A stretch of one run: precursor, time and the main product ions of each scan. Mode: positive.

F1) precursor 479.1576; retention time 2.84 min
strong (>30%): 181.049
medium (5-30%): 108.020 137.056 140.045 151.037 153.055 171.065 182.049 199.061 203.067 231.059 245.077 297.145 325.089 343.103 452.232 461.151 476.120

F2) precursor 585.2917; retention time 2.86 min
strong (>30%): 585.286
medium (5-30%): 129.096 140.051 153.047 155.066 176.097 180.080 211.091 239.160 243.164 247.080 255.094 292.677 314.096 321.135 343.152 367.177 496.293

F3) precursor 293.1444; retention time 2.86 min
strong (>30%): 293.141
medium (5-30%): 166.089 174.070 189.042 207.054 225.064 233.069 259.085 271.127 273.182 277.094 285.161 291.119
weak (<5%): 144.070 203.118 207.086 228.114 273.104

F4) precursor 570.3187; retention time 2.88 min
strong (>30%): 361.164 570.315
medium (5-30%): 105.070 133.086 157.061 183.064 189.090 214.102 219.101 225.088 230.133 253.081 285.136 307.145 308.151 362.169 550.321 567.292

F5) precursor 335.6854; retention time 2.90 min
strong (>30%): 327.169
medium (5-30%): 133.085 145.017 174.078 177.110 189.044 230.112 252.126 274.136 277.096 296.151 305.158 306.163 316.179 316.676 327.671 328.170 331.173

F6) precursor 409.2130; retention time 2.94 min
strong (>30%): 247.086
medium (5-30%): 109.100 111.009 129.022 147.034 157.050 167.059 175.066 179.057 193.074 207.138 237.100 248.084 265.095 266.093 357.215 363.208 407.165

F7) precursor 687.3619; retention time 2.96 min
strong (>30%): 133.086 137.059 295.131 327.158 345.170 675.381
medium (5-30%): 96.043 121.026 121.065 133.062 156.085 163.075 177.109 181.042 206.058 305.158 365.937 371.714

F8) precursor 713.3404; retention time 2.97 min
strong (>30%): 713.339
medium (5-30%): 343.103
weak (<5%): 105.069 147.049 187.075 229.067 241.101 253.047 272.102 283.285 320.196 321.061 324.211 377.239 420.120 541.156 555.308 614.661

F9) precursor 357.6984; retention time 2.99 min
strong (>30%): 286.118 338.193 349.185
medium (5-30%): 105.033 133.085 163.075 177.111 221.141 253.096 285.105 309.111 327.128 338.700 341.126 341.154 346.703 349.684 350.192

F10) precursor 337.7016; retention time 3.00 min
strong (>30%): 329.186
medium (5-30%): 133.085 166.089 177.111 188.101 210.115 232.128 233.070 254.141 277.095 318.194 318.695 329.689
weak (<5%): 221.137 243.144 307.169 326.708 330.187

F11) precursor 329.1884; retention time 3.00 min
strong (>30%): 133.085 144.076 166.088 177.111 188.103 199.125 210.112 221.137 232.126 311.126 318.192 318.695 329.186
medium (5-30%): 155.097 243.152 254.136 285.157 319.198

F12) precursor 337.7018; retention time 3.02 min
strong (>30%): 232.123 318.194 329.187 329.686
medium (5-30%): 133.086 155.036 174.070 177.108 188.102 210.113 221.139 254.140 265.163 276.153 318.697 319.192 330.696 335.149

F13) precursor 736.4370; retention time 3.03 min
strong (>30%): 719.405 736.431
medium (5-30%): 720.406
weak (<5%): 99.044 105.072 111.045 113.062 129.054 133.084 137.058 177.110 199.093 221.140 243.122 261.133 305.155 393.209 721.407

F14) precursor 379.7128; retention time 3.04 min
strong (>30%): 371.196 371.698
medium (5-30%): 133.085 230.113 252.124 274.137 296.155 349.181 360.206 360.706 368.718 369.219 372.198
weak (<5%): 111.043 177.110 305.156 347.169 361.209

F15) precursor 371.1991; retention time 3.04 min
strong (>30%): 360.206 360.707 371.196
medium (5-30%): 133.085 177.108 208.101 209.155 230.112 241.133 252.125 263.148 274.139 296.150 347.171 349.185 361.208 368.718 369.219

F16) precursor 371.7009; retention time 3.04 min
strong (>30%): 133.085 208.100 209.150 230.111 252.125 274.137 349.180 360.204 360.707 369.221 371.700
medium (5-30%): 177.111 186.086 193.086 219.125 241.137 296.149 361.204

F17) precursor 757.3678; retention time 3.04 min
strong (>30%): 757.358
medium (5-30%): 110.072 167.069 168.088 217.101 221.077 224.057 227.139 265.110 306.089 600.194 601.210 610.857 611.678 629.336 645.404 646.895 755.391

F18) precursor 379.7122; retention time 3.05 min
strong (>30%): 248.139 360.205 371.196 371.698
medium (5-30%): 99.045 133.085 249.140 252.127 274.135 285.159 296.157 349.180 360.706 368.720 369.216 372.200 372.699 379.708

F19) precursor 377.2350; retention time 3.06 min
strong (>30%): 248.137 360.206 371.197
medium (5-30%): 171.101 177.090 189.110 193.088 221.118 230.110 233.068 318.163 349.184 360.706 368.719 369.219 371.697 372.196 375.198

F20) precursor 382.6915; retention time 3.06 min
strong (>30%): 248.138 249.141 380.181 381.188
medium (5-30%): 133.085 183.084 365.199 371.195 371.697 372.197
weak (<5%): 94.060 169.097 222.139 241.147 253.158 261.073 364.675 372.012

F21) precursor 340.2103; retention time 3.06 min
strong (>30%): 133.085 155.098 177.111 199.124 221.138 340.208
medium (5-30%): 102.066 111.073 124.080 134.088 146.092 168.105 175.096 178.113 243.150 265.163 309.184 318.194

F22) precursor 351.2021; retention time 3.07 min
strong (>30%): 133.085 177.111 188.102 210.115 340.208 340.710 351.199
medium (5-30%): 144.075 155.099 166.088 199.123 221.137 232.129 243.149 254.140 265.160 341.209 348.721

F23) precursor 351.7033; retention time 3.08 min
strong (>30%): 133.085 134.090 166.090 177.110 188.101 210.115 232.127 254.141 329.186 340.708 341.211 351.698
medium (5-30%): 155.096 199.121 221.135 243.156 341.712 349.222

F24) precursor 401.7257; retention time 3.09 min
strong (>30%): 393.210 393.711
medium (5-30%): 133.085 274.141 296.151 349.179 382.217 382.722 383.225 390.731 391.195 391.233 394.213 401.721
weak (<5%): 177.111 241.136 285.160 399.246

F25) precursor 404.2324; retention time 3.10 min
strong (>30%): 393.209 393.711
medium (5-30%): 133.084 230.112 252.125 274.138 349.184 371.197 394.212 394.712 401.192 401.721 402.222 402.723
weak (<5%): 296.149 318.166 347.168 375.194

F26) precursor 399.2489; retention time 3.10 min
strong (>30%): 382.219 390.731 393.209
medium (5-30%): 133.085 349.183 382.719 383.221 391.233 391.731 393.711 399.244
weak (<5%): 99.042 177.111 208.101 252.125 274.140 285.160 296.151

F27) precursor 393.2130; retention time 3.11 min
strong (>30%): 382.219 382.720 393.210
medium (5-30%): 133.085 177.111 208.100 230.111 241.135 252.128 263.148 274.139 285.159 296.152 305.156 349.181 383.220 390.732 391.232

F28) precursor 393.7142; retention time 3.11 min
strong (>30%): 133.086 230.113 252.124 274.140 296.152 305.156 349.183 382.219 382.722 383.220 391.233 393.711
medium (5-30%): 99.044 285.163 318.163 340.177 375.198 391.198

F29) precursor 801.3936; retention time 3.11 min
strong (>30%): 801.390
medium (5-30%): 110.074 129.100 137.065 137.081 142.082 147.080 189.019 198.116 263.059 263.114 285.111 297.105 369.838 577.919 623.690 759.674 771.435

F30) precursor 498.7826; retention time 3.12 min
strong (>30%): 490.268 490.767 497.165
medium (5-30%): 107.050 121.061 133.086 151.034 181.049 195.126 281.154 299.160 337.099 479.278 487.789 488.280 491.273 496.825 497.262

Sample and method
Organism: Homo sapiens
Instrument: maXis
Preparation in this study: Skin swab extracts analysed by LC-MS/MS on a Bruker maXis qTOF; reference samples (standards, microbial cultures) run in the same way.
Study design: Skin swabs from two human subjects were collected over a grid of body sites and time points to map molecules across the skin surface. Beauty products, chemical standards, cosmetic ingredients, human cells and microbe extracts were run as references for molecular networking.
Material: skin swab
Data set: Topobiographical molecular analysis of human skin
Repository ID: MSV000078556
